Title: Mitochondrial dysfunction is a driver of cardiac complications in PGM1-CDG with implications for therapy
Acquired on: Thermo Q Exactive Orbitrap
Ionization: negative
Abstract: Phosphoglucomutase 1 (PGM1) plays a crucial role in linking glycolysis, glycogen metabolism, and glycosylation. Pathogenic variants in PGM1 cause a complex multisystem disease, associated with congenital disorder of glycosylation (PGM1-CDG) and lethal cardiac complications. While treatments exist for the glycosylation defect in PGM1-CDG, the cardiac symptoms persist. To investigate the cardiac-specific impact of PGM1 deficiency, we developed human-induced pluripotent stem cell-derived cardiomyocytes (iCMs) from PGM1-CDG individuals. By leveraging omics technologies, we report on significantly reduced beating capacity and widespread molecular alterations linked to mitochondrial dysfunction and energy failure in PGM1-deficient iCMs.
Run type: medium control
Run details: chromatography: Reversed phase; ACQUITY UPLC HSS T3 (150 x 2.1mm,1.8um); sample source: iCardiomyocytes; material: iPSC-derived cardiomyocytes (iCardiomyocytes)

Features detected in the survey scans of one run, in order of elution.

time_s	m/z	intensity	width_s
811	244.155	4.9e5	140
812	141.056	1.3e6	5
813	115.040	1.1e7	4
813	147.030	1.0e7	3
814	155.002	7.1e6	33
814	212.911	9.5e5	20
814	258.207	5.6e5	73
816	112.986	1.4e7	10
816	115.004	2.7e6	7
817	87.009	7.8e6	219
818	122.025	4.1e6	246
818	94.030	3.5e6	230
818	162.020	1.1e6	9
818	122.061	7.5e5	245
818	134.025	5.7e5	11
818	174.020	4.5e5	22
818	163.004	4.1e5	6
818	119.025	4.1e5	12
818	130.944	1.1e7	7
818	186.974	8.0e5	196
819	115.004	3.7e6	3
822	228.197	5.8e5	35
823	129.019	6.9e6	10
823	274.166	8.1e5	93
823	133.012	7.4e5	7
828	131.035	2.4e6	45
828	191.093	4.9e5	43
828	143.071	2.1e6	81
828	147.027	4.1e5	9
831	115.004	7.1e6	2
834	129.019	1.1e7	3
834	133.017	9.2e5	7
834	147.033	4.3e5	9
834	236.999	4.5e5	25
835	85.030	8.5e5	236
835	215.017	1.0e6	26
835	179.035	5.8e5	29
836	115.004	8.6e6	15
836	163.025	1.1e6	17
836	232.939	7.8e5	30
